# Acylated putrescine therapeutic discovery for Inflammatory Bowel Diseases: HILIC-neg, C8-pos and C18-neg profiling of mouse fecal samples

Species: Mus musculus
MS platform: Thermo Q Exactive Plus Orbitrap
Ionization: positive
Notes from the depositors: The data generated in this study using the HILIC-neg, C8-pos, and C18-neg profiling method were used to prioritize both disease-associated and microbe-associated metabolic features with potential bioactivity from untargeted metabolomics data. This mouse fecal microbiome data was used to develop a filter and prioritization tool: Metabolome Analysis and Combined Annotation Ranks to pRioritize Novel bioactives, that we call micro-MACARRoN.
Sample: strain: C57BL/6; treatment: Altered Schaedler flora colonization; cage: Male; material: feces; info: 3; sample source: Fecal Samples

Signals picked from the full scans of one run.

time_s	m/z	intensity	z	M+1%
387	592.458	2.8e6	1	35
387	451.355	1.9e6	1	33
388	429.373	5.9e6	1	33
388	494.361	2.3e6	1	27
389	376.298	2.4e6	1	25
390	338.342	4.2e8	1	24
390	675.677	5.9e7	1	47
390	360.324	5.8e7	1	23
390	697.658	1.4e7	1	50
390	701.619	9.8e6	1	52
390	321.315	4.0e6	1	26
390	573.406	1.5e6	1	41
390	369.384	2.1e7	1	25
390	396.395	1.7e6	-	-
391	551.425	4.1e6	1	34
391	681.650	2.2e6	1	49
392	746.664	5.6e6	1	45
392	388.350	4.4e6	1	16
392	404.374	1.3e7	1	25
393	622.445	5.8e7	1	34
393	409.329	2.6e7	1	25
393	387.347	1.8e7	-	-
393	488.447	8.9e6	1	34
393	369.336	5.5e6	-	-
393	644.427	2.4e6	1	39
393	795.669	1.7e6	1	52
395	585.413	1.0e7	1	38
395	383.367	5.1e6	1	31
395	580.458	6.3e6	1	36
397	420.319	2.1e6	1	17
397	592.458	2.0e6	-	-
398	597.413	4.5e6	1	39
398	419.316	7.3e6	-	-
399	441.298	2.9e6	1	29
402	512.504	3.3e6	1	34
406	587.429	1.9e6	1	39
408	600.431	1.0e7	-	-
408	812.511	1.9e6	-	-
408	615.402	1.6e6	-	-
409	599.428	2.7e7	-	-
409	594.473	1.6e7	1	39
409	397.383	1.2e7	1	32
409	601.434	2.2e6	-	-
409	568.428	2.1e6	-	-
415	551.425	3.0e6	1	44
421	601.444	7.8e6	1	37
421	596.489	2.6e6	1	38
422	373.368	3.7e6	1	24
422	439.394	2.0e6	1	34
422	479.386	1.7e6	1	34
422	395.350	1.1e7	1	25
422	390.394	2.7e6	1	24
423	340.357	1.0e7	1	24
424	362.339	1.6e6	1	25
427	516.478	2.4e6	1	39
428	421.365	4.5e6	1	28
429	366.373	7.2e6	1	26
429	388.355	2.2e6	1	26
431	431.352	1.7e6	1	33
431	385.347	2.7e6	1	30
432	437.360	5.7e6	1	27
432	432.405	2.0e6	1	26
432	415.378	1.9e6	1	26
432	540.535	3.0e6	1	39
436	469.366	3.6e6	1	32
436	429.373	6.4e6	1	30
440	411.362	1.1e7	1	32
440	433.344	2.4e6	1	29
443	604.457	1.7e6	3	104
447	399.362	2.6e7	1	30
447	421.344	4.0e6	1	31
447	667.830	1.4e6	3	101
448	531.408	2.9e6	1	34
449	653.154	1.4e6	-	-
451	551.425	2.0e6	1	42
451	623.804	2.4e6	-	-
451	574.483	2.1e6	1	43
452	433.344	2.6e6	1	34
452	402.394	1.5e6	1	30
452	411.362	1.8e7	1	32
452	624.138	2.2e6	3	61
452	409.383	1.5e6	1	34
453	599.446	1.8e6	-	-
454	569.435	1.9e6	1	41
455	710.533	1.9e6	1	41
456	687.511	1.7e6	-	-
458	672.501	1.5e6	3	112
459	657.826	1.6e6	3	100
460	740.521	1.8e6	1	43
461	756.560	5.3e6	1	42
461	734.578	5.7e6	1	42
461	423.381	2.0e6	1	26
462	643.485	2.8e6	-	-
462	568.567	6.2e6	1	38
462	368.389	1.8e6	-	-
463	643.151	2.8e6	1	25
463	416.365	2.9e6	1	40
463	413.378	7.1e7	1	31
463	435.360	1.0e7	1	30
463	825.748	2.0e6	1	67
463	444.420	1.8e6	1	34
463	643.820	1.8e6	-	-
465	691.849	1.6e6	1	32
466	449.397	2.3e6	1	28
467	692.183	1.9e6	1	11
468	724.549	1.4e6	1	42
469	677.173	1.6e6	3	113
470	465.392	4.9e6	1	29
470	662.499	2.5e6	1	34
470	460.436	2.4e6	1	30
471	443.410	1.8e6	-	-
471	740.881	1.5e6	3	70
471	662.833	2.9e6	3	67
473	725.871	1.4e6	-	-
473	716.523	2.5e6	1	44
474	679.539	1.7e7	1	38
474	726.206	1.7e6	3	69
474	721.585	1.8e6	1	43
475	430.380	1.7e7	1	44
475	576.499	5.8e6	1	38
475	445.368	2.4e6	-	-
475	697.190	1.5e6	-	-
475	397.383	8.4e6	1	29
475	580.530	5.5e6	1	40
475	716.567	5.2e6	1	45
475	738.549	2.9e6	1	47
475	700.491	1.8e6	-	-
475	711.196	1.8e6	3	126
476	429.373	9.1e6	-	-
477	696.521	1.8e6	-	-
478	681.845	2.9e6	1	36
478	696.855	2.0e6	-	-
478	682.180	3.3e6	3	67
479	641.510	2.9e6	1	41
480	556.530	5.5e6	-	-
481	578.513	4.3e6	1	37
481	688.492	2.5e6	1	46
481	557.534	2.0e6	-	-
481	730.543	1.6e6	3	115
481	685.625	4.2e6	1	51
484	716.203	1.7e6	3	91
486	444.420	1.5e6	1	36
486	693.555	1.3e7	1	42
486	701.193	2.6e6	1	36
486	427.394	1.7e6	1	34
486	409.383	1.4e6	1	35
486	963.602	1.5e6	1	57
487	701.527	3.5e6	1	12
487	701.862	1.9e6	1	7
488	664.492	1.9e6	1	46
489	596.598	1.7e7	1	42
489	554.479	2.7e6	1	34
489	437.376	1.5e6	1	35
489	415.394	1.4e6	1	27
490	852.560	1.4e6	1	48
490	750.225	1.7e6	-	-
492	570.546	4.6e6	1	41
493	592.528	4.9e6	1	37
493	714.507	2.9e6	1	41
493	584.502	2.2e6	1	39
493	562.520	1.6e6	-	-
493	720.540	2.2e6	1	42
494	703.575	9.1e6	1	44
494	720.874	2.7e6	1	15
496	721.209	1.9e6	1	6
496	550.629	4.2e6	1	38
496	702.507	3.4e6	1	44
497	939.602	2.0e6	1	55
500	782.570	1.3e7	1	48
502	739.887	1.9e6	3	123
502	560.502	5.3e6	1	38
502	538.520	4.0e6	1	39
502	520.509	1.6e6	1	37
503	740.547	6.8e6	1	47
504	678.507	2.2e6	1	43
505	705.591	2.6e6	-	-
507	490.426	1.4e8	1	34
507	473.399	4.1e7	1	34
507	504.441	1.9e7	1	35
507	495.380	7.8e6	1	36
507	531.452	5.6e6	1	33
507	511.355	2.0e6	1	34
507	962.817	2.0e6	1	69
507	774.244	1.5e6	-	-
509	759.234	1.8e6	1	52
511	758.570	3.3e7	1	51
511	716.523	1.8e7	1	44
511	780.551	4.2e6	1	46
511	738.505	1.5e6	1	40
511	562.518	2.0e6	1	38
512	540.535	2.1e6	1	35
512	782.570	4.5e6	1	53
514	637.480	8.4e6	1	43
514	632.525	5.6e6	1	42
515	624.629	9.8e6	1	47
516	778.916	1.5e6	1	19
519	784.586	1.3e7	1	49
521	734.570	6.0e6	1	44
525	613.481	2.5e6	1	43
525	608.526	1.4e6	1	41
